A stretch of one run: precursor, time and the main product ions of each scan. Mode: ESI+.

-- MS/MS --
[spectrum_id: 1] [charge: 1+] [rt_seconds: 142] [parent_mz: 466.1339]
#m/e RelativeIntensity
114.0660 100.00
127.0153 16.85
179.0465 2.36
197.0573 9.38
227.0678 54.74
353.0761 7.35

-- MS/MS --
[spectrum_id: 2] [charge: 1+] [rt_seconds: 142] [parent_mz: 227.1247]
#m/e RelativeIntensity
114.0660 100.00
127.0153 74.41
167.0430 9.41
167.0788 6.01
181.0688 2.30
181.1766 2.19
209.1286 6.48
209.1750 2.31
210.1850 14.93

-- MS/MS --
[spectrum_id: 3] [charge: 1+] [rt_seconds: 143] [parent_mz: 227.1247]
#m/e RelativeIntensity
114.0288 100.00
126.9982 3.12
208.2284 4.10
209.1266 11.09
210.1042 17.60

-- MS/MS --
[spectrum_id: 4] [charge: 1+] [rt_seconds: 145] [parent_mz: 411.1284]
#m/e RelativeIntensity
90.0907 4.35
114.0662 5.84
127.0151 15.36
133.0865 15.04
149.9034 3.78
163.1582 4.71
165.1597 3.73
184.0720 6.91
185.0818 3.90
197.0571 10.92
198.1896 3.68
209.1228 8.64
227.0678 64.84
321.0275 3.88
343.0281 6.03
353.0732 10.05
368.2277 100.00

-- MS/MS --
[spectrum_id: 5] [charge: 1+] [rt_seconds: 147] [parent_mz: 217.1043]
#m/e RelativeIntensity
81.0226 4.98
99.1029 9.71
113.0563 9.98
115.0746 5.73
126.9965 12.47
129.1577 17.37
133.0305 14.32
143.0417 5.23
146.1770 5.57
152.1455 3.99
153.0580 6.86
155.0700 14.32
158.1770 13.65
159.1793 4.24
171.0215 6.07
173.1696 48.32
175.1971 17.32
181.0514 32.84
185.0943 27.08
189.1380 14.37
199.0959 100.00
200.0327 28.91

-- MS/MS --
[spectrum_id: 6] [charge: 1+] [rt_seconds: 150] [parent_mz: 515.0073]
#m/e RelativeIntensity
104.9920 32.69
186.9953 100.00
268.9984 49.02

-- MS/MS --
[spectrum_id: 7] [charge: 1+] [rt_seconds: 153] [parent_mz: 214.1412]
#m/e RelativeIntensity
70.9556 9.50
83.0612 7.93
113.0307 50.00
128.9519 11.07
136.0376 7.97
137.0150 7.01
138.0895 10.63
141.9385 4.03
150.0304 88.38
153.1140 27.78
154.0949 7.50
155.2040 11.18
158.0717 18.99
167.1624 19.01
168.0998 4.74
171.1321 100.00
172.1638 11.20
185.1140 17.33
186.1757 47.78
195.1684 95.61
196.2204 70.31
197.0440 27.47

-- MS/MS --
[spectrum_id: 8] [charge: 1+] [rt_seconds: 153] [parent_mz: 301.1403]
#m/e RelativeIntensity
137.0378 29.91
166.0834 51.50
172.0936 24.91
218.9859 20.45
219.0968 73.75
241.0802 100.00
241.1158 24.75
245.0789 58.05
255.1125 88.26
258.1306 23.36
265.1150 18.32
283.1079 24.43

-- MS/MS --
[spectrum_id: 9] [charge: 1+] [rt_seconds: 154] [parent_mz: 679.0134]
#m/e RelativeIntensity
104.9919 11.05
186.9953 48.88
268.9982 100.00

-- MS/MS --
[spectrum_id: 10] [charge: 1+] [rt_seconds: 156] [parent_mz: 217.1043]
#m/e RelativeIntensity
113.1517 7.18
129.1063 6.87
130.0726 5.79
135.0672 9.53
145.0399 12.90
146.1831 7.82
151.0064 11.65
152.9996 19.91
155.1189 39.43
157.0982 28.66
159.1338 5.58
160.0886 5.56
160.9143 5.08
171.2216 22.09
171.9707 10.06
173.1307 50.73
174.1255 4.53
181.1879 15.93
185.1076 13.06
189.0940 21.19
199.1578 100.00
199.8928 5.57

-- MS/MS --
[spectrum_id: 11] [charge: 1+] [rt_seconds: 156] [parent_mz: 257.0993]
#m/e RelativeIntensity
105.0645 4.35
118.1327 80.81
126.9661 12.84
131.0779 5.54
140.1417 84.52
150.9076 6.43
153.2023 3.88
155.0791 7.41
159.1538 40.31
175.1456 26.03
179.1426 7.46
185.1995 4.65
193.0469 20.48
195.0747 4.10
197.0463 100.00
199.1505 22.09
201.1977 4.42
214.0566 21.01
225.1729 33.57
238.1925 9.66
239.1537 55.57
240.2306 9.36

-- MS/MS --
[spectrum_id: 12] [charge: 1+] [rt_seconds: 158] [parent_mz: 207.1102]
#m/e RelativeIntensity
103.0319 4.82
111.0526 5.91
120.9874 10.65
131.1222 22.46
135.0270 7.70
143.0040 29.49
150.8946 21.18
161.1975 3.68
171.1212 10.23
175.1669 30.22
179.1076 19.29
189.1073 100.00
189.9174 35.86

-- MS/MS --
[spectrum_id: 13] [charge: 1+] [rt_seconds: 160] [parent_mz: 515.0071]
#m/e RelativeIntensity
104.9920 32.69
186.9953 100.00
268.9983 47.66

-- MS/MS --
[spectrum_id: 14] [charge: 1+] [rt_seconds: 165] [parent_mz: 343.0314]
#m/e RelativeIntensity
138.0541 21.30
154.0290 21.57
180.9947 10.21
197.0289 47.89
198.0073 76.34
225.0338 12.70
227.2274 15.46
251.1539 15.48
255.0505 100.00
261.1753 60.00
263.0154 16.04
268.2557 99.35
269.2981 13.30
283.1371 21.61
285.1381 24.15
297.1715 17.60
299.2330 13.42
307.2532 46.50
310.3372 19.87
311.1221 39.78
325.3534 35.20
326.2589 25.98

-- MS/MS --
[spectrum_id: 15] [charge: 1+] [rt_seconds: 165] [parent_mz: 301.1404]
#m/e RelativeIntensity
128.9535 33.04
146.0922 44.43
172.0941 31.37
174.1491 58.81
245.0793 100.00
255.1567 84.45
265.1212 31.45

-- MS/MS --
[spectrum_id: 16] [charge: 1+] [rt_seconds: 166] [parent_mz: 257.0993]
#m/e RelativeIntensity
118.0918 51.42
131.1379 3.13
140.1218 33.81
151.0751 5.20
155.1483 5.91
159.1472 100.00
167.2151 5.07
169.0151 3.19
174.8640 9.27
193.2210 7.51
195.1131 3.20
197.0379 20.50
203.1228 3.90
213.2362 6.28
214.1712 12.18
221.1807 10.53
224.1790 5.38
225.1589 15.58
227.8808 3.58
229.1465 4.39
239.1981 28.76
240.1846 15.12

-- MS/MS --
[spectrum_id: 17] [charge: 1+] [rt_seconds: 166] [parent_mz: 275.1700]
#m/e RelativeIntensity
99.0952 7.96
121.0074 8.16
132.9528 8.47
162.2068 10.48
175.1358 9.65
177.1352 10.65
187.2007 12.09
193.0902 24.45
205.0519 7.28
211.1143 13.79
214.8466 43.88
219.0634 6.86
224.0469 6.02
229.1578 34.52
232.9510 8.33
237.1153 6.79
239.1298 10.42
240.0630 6.04
243.1349 15.54
247.1591 10.66
257.0544 100.00
258.0203 55.85

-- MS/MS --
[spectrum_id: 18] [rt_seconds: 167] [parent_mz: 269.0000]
#m/e RelativeIntensity
104.9921 100.00
186.9954 29.32
193.1310 5.62
210.0528 2.45

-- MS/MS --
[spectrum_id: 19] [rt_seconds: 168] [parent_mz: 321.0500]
#m/e RelativeIntensity
112.9996 2.17
127.0154 33.96
147.0805 4.50
159.0804 6.81
165.0311 12.96
174.1488 2.20
179.0469 3.06
195.0417 100.00
209.0574 2.13
321.0500 45.39

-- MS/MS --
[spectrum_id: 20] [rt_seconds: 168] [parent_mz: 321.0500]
#m/e RelativeIntensity
83.0940 4.05
126.9877 100.00
131.0922 2.02
133.0836 2.11
141.0466 2.00
147.0267 10.88
159.0756 33.74
164.9998 4.13
177.1906 6.32
195.0210 77.78
233.0713 2.10
261.0631 4.16
263.0830 2.57
275.1937 8.17
289.1035 4.70
302.3254 3.40
303.1743 18.16

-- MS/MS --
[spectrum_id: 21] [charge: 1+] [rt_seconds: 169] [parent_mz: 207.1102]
#m/e RelativeIntensity
147.1166 0.52
149.0959 0.69
161.1321 0.51
164.1008 10.80
164.1228 0.50
165.1067 15.56
174.0851 0.83
175.0909 0.65
189.1276 0.68
207.1106 100.00

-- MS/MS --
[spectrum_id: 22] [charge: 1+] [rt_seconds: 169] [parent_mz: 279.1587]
#m/e RelativeIntensity
98.9751 5.49
128.9531 2.57
130.0864 3.97
146.0635 100.00
149.0233 67.38
165.0550 3.25
215.1042 2.33
219.0198 4.24
219.0956 2.42
221.1153 11.36
233.1182 2.30
237.0283 3.58
261.1464 2.90

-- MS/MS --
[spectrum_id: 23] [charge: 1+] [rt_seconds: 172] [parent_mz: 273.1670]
#m/e RelativeIntensity
86.1131 8.81
123.1601 13.35
127.1484 3.62
133.1527 90.71
140.1450 9.60
161.1013 4.08
200.2350 2.85
203.1098 5.78
205.1371 3.18
209.0788 16.05
211.2516 4.81
213.1850 9.81
215.0804 11.11
216.2428 4.61
229.1129 7.22
231.0327 7.21
237.1323 7.78
240.1921 4.21
241.1976 32.67
245.1420 12.05
255.1963 100.00
256.1258 32.75

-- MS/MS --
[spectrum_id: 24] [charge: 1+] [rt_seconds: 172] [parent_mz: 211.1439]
#m/e RelativeIntensity
99.0078 3.78
125.0606 6.92
127.1442 2.83
137.1230 3.08
141.1056 2.02
151.1221 14.26
153.0761 4.59
155.1600 4.03
165.1585 4.75
167.0629 2.62
168.1100 4.91
169.1130 2.79
175.1777 8.30
179.1357 4.80
192.1498 24.05
193.0978 100.00
194.1301 15.81

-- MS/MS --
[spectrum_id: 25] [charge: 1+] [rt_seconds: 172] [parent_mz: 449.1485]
#m/e RelativeIntensity
260.9924 8.91
337.0236 57.47
393.0863 100.00
449.1468 10.49

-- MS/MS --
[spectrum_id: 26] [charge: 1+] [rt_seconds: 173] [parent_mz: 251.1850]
#m/e RelativeIntensity
59.0591 39.45
101.0537 3.19
115.0441 3.84
117.0511 100.00
135.0770 11.23
175.0857 76.12
193.1162 16.33
233.1210 34.08

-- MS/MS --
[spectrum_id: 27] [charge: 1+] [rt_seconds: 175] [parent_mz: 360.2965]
#m/e RelativeIntensity
99.0454 2.40
128.9524 2.92
186.0122 3.27
192.0663 6.12
193.0720 13.32
210.1852 37.21
216.1317 29.91
217.1382 22.65
227.1514 3.30
227.2117 100.00
228.1548 5.54
235.8967 2.89
253.1903 4.65
270.2173 14.03
272.1460 3.19
274.2420 2.81
290.1538 37.87
322.2076 7.58
360.2996 3.28

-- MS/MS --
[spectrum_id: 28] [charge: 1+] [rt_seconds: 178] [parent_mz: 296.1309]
#m/e RelativeIntensity
88.0874 9.54
181.0828 8.49
209.0843 11.85
264.0555 3.82
268.1877 2.26
277.1788 5.00
278.1947 11.51
279.2261 9.76
281.0557 100.00

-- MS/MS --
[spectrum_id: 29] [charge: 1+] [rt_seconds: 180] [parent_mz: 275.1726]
#m/e RelativeIntensity
125.0592 5.61
133.0838 6.20
135.0588 8.53
147.1078 6.42
149.1742 6.92
170.0903 5.27
193.1699 5.58
201.0791 8.28
211.1246 5.61
215.1479 19.35
217.1076 11.13
218.1216 6.19
219.1277 8.13
225.1383 5.20
229.2557 11.69
233.1153 9.80
239.0493 8.95
243.0244 24.15
247.1594 19.10
256.1917 5.79
257.1192 100.00
258.0893 62.50

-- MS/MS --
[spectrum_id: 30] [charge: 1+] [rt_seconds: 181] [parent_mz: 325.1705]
#m/e RelativeIntensity
109.0903 20.46
116.0653 3.08
166.1189 2.16
262.1060 100.00
263.0953 5.50
280.0667 60.82
281.0641 3.20
307.1291 17.32

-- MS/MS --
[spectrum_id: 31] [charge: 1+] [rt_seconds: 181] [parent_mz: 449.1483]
#m/e RelativeIntensity
260.9924 6.59
337.0235 57.76
393.0863 100.00
449.1477 10.52

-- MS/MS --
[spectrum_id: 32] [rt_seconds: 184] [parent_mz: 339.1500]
#m/e RelativeIntensity
128.1064 3.80
151.0760 3.80
177.1126 4.75
191.2421 4.57
251.1769 3.70
254.1183 8.14
263.1781 6.02
265.2633 9.26
267.1580 3.64
279.0933 14.10
280.0254 3.75
280.9729 4.39
293.2027 5.85
294.1125 5.42
296.2284 5.08
297.0405 4.57
303.2075 28.71
304.2882 9.57
307.1042 12.40
311.0794 4.58
321.1808 100.00
322.2159 27.22

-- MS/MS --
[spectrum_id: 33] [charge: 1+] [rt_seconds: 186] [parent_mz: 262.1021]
#m/e RelativeIntensity
109.0271 100.00
116.1408 26.78
157.1761 2.88
159.1216 4.04
166.1319 8.03
173.7867 4.32
188.0191 3.30
202.1250 4.82
204.2129 4.02
209.1762 4.03
215.2272 4.99
216.1811 3.96
217.2529 2.71
219.1357 4.91
221.0942 9.92
226.0851 3.03
234.1990 6.13
235.1318 10.82
242.2560 4.01
243.2907 7.92
244.2535 25.95
245.2848 9.20

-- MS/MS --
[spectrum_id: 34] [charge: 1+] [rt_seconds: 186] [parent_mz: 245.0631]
#m/e RelativeIntensity
128.9539 1.37
185.1335 0.50
189.0309 3.75
245.0623 100.00

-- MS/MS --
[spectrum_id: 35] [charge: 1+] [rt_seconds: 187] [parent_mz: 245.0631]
#m/e RelativeIntensity
83.0731 5.07
99.1243 11.43
127.0257 6.06
142.9825 8.69
143.9669 5.64
149.0935 8.40
153.1804 15.87
171.1228 25.29
175.1316 8.26
181.1644 9.40
185.0097 21.26
186.1447 4.92
187.1885 12.49
189.0002 100.00
201.1820 9.88
203.2479 13.68
209.0681 8.78
213.1505 5.79
217.2131 24.49
218.0419 5.13
227.1656 88.96
228.2909 8.84

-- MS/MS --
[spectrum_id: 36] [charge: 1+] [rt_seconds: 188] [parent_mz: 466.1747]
#m/e RelativeIntensity
337.0232 21.17
393.0859 100.00
449.1480 9.51

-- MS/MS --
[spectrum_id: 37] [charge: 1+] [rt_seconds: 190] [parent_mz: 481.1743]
#m/e RelativeIntensity
151.0155 3.43
181.0260 35.16
189.0311 21.03
195.0417 4.62
245.0938 52.15
301.1561 2.05
369.0500 11.91
425.1122 100.00
481.1746 22.16

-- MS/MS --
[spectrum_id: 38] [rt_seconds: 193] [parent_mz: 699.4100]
#m/e RelativeIntensity
159.0991 4.68
166.1140 3.68
202.0438 23.25
216.0563 63.67
242.1390 3.05
284.1590 79.05
298.1428 68.55
367.3114 2.65
385.3000 2.23
402.1879 31.13
416.2051 21.09
459.2490 4.64
485.2541 82.08
499.2764 100.00
524.2245 3.02
525.3095 3.49
567.3444 34.91
581.3726 47.29
599.3788 94.68
600.3983 2.19
639.0951 2.13
681.3803 4.25

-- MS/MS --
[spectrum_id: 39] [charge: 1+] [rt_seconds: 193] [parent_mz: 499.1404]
#m/e RelativeIntensity
189.0310 16.14
198.9921 16.26
213.0078 33.25
245.0937 19.91
331.0859 8.84
387.0159 33.40
387.1488 3.52
443.0783 100.00
499.1407 9.92

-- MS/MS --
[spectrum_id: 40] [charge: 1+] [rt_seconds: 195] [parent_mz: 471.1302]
#m/e RelativeIntensity
138.1550 4.07
227.1779 8.85
302.1299 11.40
319.9022 5.31
320.9784 8.05
331.2254 3.96
345.2726 15.72
369.2045 7.97
370.3307 9.39
371.7773 5.87
381.0148 7.04
395.3555 4.73
411.1666 14.87
412.3637 5.20
413.3110 16.86
415.2169 4.22
435.1132 14.77
436.1399 5.73
439.3055 15.52
452.1712 15.77
453.2504 100.00
454.3391 27.71

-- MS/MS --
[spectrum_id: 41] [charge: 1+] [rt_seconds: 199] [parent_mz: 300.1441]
#m/e RelativeIntensity
84.0439 8.01
123.1088 8.47
168.2161 10.00
199.8309 11.16
204.1183 7.52
225.0239 10.11
226.2584 12.27
237.1646 27.93
240.1418 8.12
242.2455 8.79
244.1693 7.85
254.2120 18.36
255.2538 14.18
256.1439 12.05
257.1908 14.02
258.2500 10.41
259.1543 7.81
264.1580 10.92
265.0866 12.31
268.3363 24.78
282.2216 100.00
283.2096 98.77

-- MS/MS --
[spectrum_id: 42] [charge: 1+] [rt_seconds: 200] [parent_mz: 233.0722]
#m/e RelativeIntensity
100.1312 8.23
107.0753 9.26
116.0673 17.00
121.0770 3.15
123.1637 5.36
135.1800 6.32
147.0137 7.79
148.1185 5.74
149.0264 3.93
159.1391 3.19
161.1926 7.09
163.1987 5.37
173.1882 19.90
175.0957 13.79
177.1591 13.38
187.1541 15.42
189.0925 2.95
191.1831 11.35
197.0685 6.83
205.1362 23.05
215.1833 100.00
215.9818 2.86

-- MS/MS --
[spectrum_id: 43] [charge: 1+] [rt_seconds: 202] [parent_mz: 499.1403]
#m/e RelativeIntensity
189.0311 33.11
198.9922 25.88
213.0079 4.71
245.0938 38.45
387.0160 37.18
401.2650 3.00
443.0785 100.00
499.1401 6.59

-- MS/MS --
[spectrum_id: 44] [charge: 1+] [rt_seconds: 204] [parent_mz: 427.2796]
#m/e RelativeIntensity
123.1541 6.35
140.1187 15.83
185.1225 7.90
203.0924 2.95
258.1945 50.20
269.2771 7.06
297.2207 3.49
315.2056 16.20
367.1865 2.32
369.2606 2.01
380.2699 100.00
381.1968 2.94
382.2755 2.94
409.2768 14.97
410.2841 41.77

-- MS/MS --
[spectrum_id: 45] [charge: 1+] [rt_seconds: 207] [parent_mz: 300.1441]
#m/e RelativeIntensity
101.0813 6.00
106.1073 6.36
127.1136 5.60
199.1291 8.73
212.2240 12.19
224.2323 5.43
225.1331 6.13
237.2655 26.43
239.2262 6.00
240.1528 21.16
241.1260 14.28
242.2882 17.48
243.2632 6.91
244.1316 8.04
258.1792 15.80
264.2876 21.35
268.1576 13.05
271.3238 9.03
280.2701 8.04
281.1088 6.56
282.3179 100.00
283.1769 82.32

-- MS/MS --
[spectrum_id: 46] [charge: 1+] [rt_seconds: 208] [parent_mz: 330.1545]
#m/e RelativeIntensity
138.1804 22.76
145.1446 16.53
162.1467 14.22
186.0320 100.00
207.1793 11.31
238.2933 17.82
256.1423 21.88
258.2005 17.45
259.2455 10.17
267.2032 13.60
268.2890 13.00
270.1529 89.08
272.1064 28.83
283.1620 11.52
285.1642 24.20
286.0882 11.44
294.2193 14.47
294.9510 19.44
298.1664 19.83
311.2244 22.57
312.1669 63.47
313.1553 59.03

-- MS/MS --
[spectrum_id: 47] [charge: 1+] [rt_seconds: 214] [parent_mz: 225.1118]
#m/e RelativeIntensity
54.9851 60.35
79.0189 4.45
81.1098 89.84
97.1207 14.25
99.1344 23.74
107.1437 9.86
109.1319 8.53
111.1333 9.19
123.0872 7.09
125.0637 12.61
135.1491 3.74
137.1644 5.84
151.1567 2.28
153.0851 100.00
165.0936 6.49
166.0787 2.08
169.1936 5.35
184.2393 2.21
189.2213 9.70
193.2421 6.33
207.1710 70.70
208.1507 2.53

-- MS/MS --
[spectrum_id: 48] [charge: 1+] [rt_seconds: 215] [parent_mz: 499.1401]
#m/e RelativeIntensity
189.0311 23.95
198.9922 20.29
245.0938 35.25
387.0161 31.05
443.0785 100.00
499.1408 8.67

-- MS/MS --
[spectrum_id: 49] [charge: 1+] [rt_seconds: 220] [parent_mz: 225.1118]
#m/e RelativeIntensity
54.9180 59.47
79.0536 4.65
81.0838 80.18
93.1201 3.93
97.0534 12.33
99.0286 24.21
107.0928 7.84
109.0580 10.96
111.0840 4.26
123.1026 3.84
125.1397 11.93
135.1011 4.97
153.0444 100.00
179.2211 2.32
207.1480 12.02

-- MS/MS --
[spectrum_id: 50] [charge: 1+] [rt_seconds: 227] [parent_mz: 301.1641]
#m/e RelativeIntensity
113.0462 6.47
162.1787 5.58
179.1833 7.73
205.1690 7.80
209.2122 8.06
217.1400 4.84
219.0294 8.77
223.1787 5.71
227.1797 12.84
231.2917 9.48
238.2312 5.42
239.0688 7.22
241.2000 19.22
245.1855 23.43
255.1539 13.79
257.2325 8.01
259.1705 25.74
265.2651 11.42
269.3177 8.84
273.2222 26.04
283.2044 100.00
284.2079 10.75

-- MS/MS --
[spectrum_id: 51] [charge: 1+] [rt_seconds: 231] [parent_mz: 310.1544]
#m/e RelativeIntensity
102.1184 3.26
129.0291 4.02
130.0833 4.13
131.0710 2.77
171.1331 5.91
172.1540 5.68
176.1381 8.73
177.1261 6.17
178.0715 4.87
209.1463 4.43
218.1872 3.16
219.1179 5.86
220.1400 4.69
237.0910 3.08
250.1988 2.67
251.1752 3.92
265.1731 15.66
277.1914 6.03
278.0527 100.00
291.1661 32.20
292.1178 23.50
293.2717 18.01

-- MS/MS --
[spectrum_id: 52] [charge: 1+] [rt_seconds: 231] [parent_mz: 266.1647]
#m/e RelativeIntensity
72.0698 100.00
100.0497 2.16
102.1353 3.54
128.9372 9.55
145.0740 3.06
176.1142 35.96
195.1219 90.62
206.1693 5.17
207.1919 3.97
209.0534 46.48
223.0712 10.78
224.1844 2.46
230.0771 3.85
236.3000 2.42
247.2075 6.98
248.1346 19.80
249.0103 3.21
264.1673 6.92

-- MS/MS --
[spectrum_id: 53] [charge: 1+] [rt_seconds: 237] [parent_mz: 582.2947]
#m/e RelativeIntensity
495.0775 100.00
496.1733 2.79
496.9409 2.62
521.5910 3.77
522.6757 2.67
523.5507 2.88
540.3550 2.02
563.3456 3.94
564.2032 6.72
565.2487 11.54

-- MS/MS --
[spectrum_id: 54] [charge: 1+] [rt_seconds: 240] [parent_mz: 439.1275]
#m/e RelativeIntensity
165.0874 2.70
179.0415 2.59
195.0075 87.55
209.0628 2.37
259.1658 2.18
283.0327 8.44
313.0990 100.00
383.0387 39.58
421.2231 4.59

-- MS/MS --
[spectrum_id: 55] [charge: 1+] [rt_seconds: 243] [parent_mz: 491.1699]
#m/e RelativeIntensity
393.0676 19.18
435.0579 25.27
449.0655 100.00
474.1272 2.07

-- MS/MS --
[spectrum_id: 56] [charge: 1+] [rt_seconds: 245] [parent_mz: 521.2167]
#m/e RelativeIntensity
237.2935 44.86
275.9598 14.44
316.9966 15.59
351.2610 13.28
391.8934 18.26
433.3730 11.56
459.9211 24.56
461.1812 74.19
463.1109 19.59
464.0777 28.74
471.2170 13.11
476.8469 27.58
477.4639 22.91
478.3921 16.38
485.1275 34.92
486.4279 16.26
490.4510 12.50
491.3189 21.04
503.3688 100.00
504.3784 67.71
509.4677 17.48
512.7233 78.95

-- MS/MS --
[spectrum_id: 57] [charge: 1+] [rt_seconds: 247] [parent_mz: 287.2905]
#m/e RelativeIntensity
104.0794 11.05
128.0800 12.59
142.1397 2.16
147.0466 100.00
269.2527 6.25

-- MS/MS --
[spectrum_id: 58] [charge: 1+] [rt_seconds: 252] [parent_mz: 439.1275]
#m/e RelativeIntensity
165.0510 2.43
179.0392 2.54
194.9910 76.37
283.0636 7.93
313.0618 100.00
383.0173 37.77

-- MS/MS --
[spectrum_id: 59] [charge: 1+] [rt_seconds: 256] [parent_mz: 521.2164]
#m/e RelativeIntensity
208.0975 16.69
211.2230 18.60
265.1442 15.35
268.9263 17.65
313.1962 21.49
317.0990 16.49
342.1758 15.55
348.9108 20.25
357.3416 20.42
387.3481 24.66
391.9482 24.65
401.2401 25.23
449.3626 15.53
460.9899 100.00
463.1631 76.18
465.1945 16.61
476.9527 31.09
478.6935 13.53
485.3044 21.49
489.2450 59.49
502.9388 88.43
504.0116 70.79

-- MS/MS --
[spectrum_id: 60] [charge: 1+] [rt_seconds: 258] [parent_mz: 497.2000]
#m/e RelativeIntensity
127.0154 9.86
165.0309 9.03
179.0466 9.10
181.0260 24.74
182.0293 8.53
195.0417 82.42
196.0451 40.04
197.0460 30.03
245.0936 5.47
283.1095 7.44
284.1124 10.94
313.1198 16.56
314.1234 31.71
315.1255 19.18
369.1823 18.26
370.1856 58.79
371.1883 51.07
384.0693 6.85
439.1280 17.42
440.1314 94.63
441.1334 100.00
497.1963 83.74

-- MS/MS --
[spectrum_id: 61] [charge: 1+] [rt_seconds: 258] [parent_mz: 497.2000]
#m/e RelativeIntensity
195.0177 4.15
369.1430 2.35
370.1621 8.23
371.1697 5.27
439.1909 22.11
440.1716 100.00
441.0671 82.91
441.6920 2.31

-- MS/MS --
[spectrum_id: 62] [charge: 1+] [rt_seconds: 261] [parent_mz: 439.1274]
#m/e RelativeIntensity
165.0652 2.26
179.1227 2.31
195.0088 65.53
209.0774 2.11
283.1651 8.07
313.0757 100.00
383.0013 32.18

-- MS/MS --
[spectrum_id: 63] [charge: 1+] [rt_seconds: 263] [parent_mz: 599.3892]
#m/e RelativeIntensity
159.0600 4.89
166.1218 5.56
184.1242 30.76
202.0494 4.22
216.0532 61.33
242.1792 3.58
298.1476 100.00
298.7607 2.53
302.1312 26.49
345.1772 2.05
385.2095 65.67
416.1651 32.08
424.2652 2.94
459.1661 3.71
467.2744 52.05
468.2975 2.69
499.2268 37.13
500.3054 2.02
517.1964 3.09
538.2545 3.05
539.0966 7.36
581.3096 2.47

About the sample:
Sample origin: Homo sapiens
Acquired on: LTQ Velos ETD
Sample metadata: material: cerebrospinal fluid; method: LC-MS/MS lipidomics, positive mode; clinical group: reference population, no known metabolic disease
Study: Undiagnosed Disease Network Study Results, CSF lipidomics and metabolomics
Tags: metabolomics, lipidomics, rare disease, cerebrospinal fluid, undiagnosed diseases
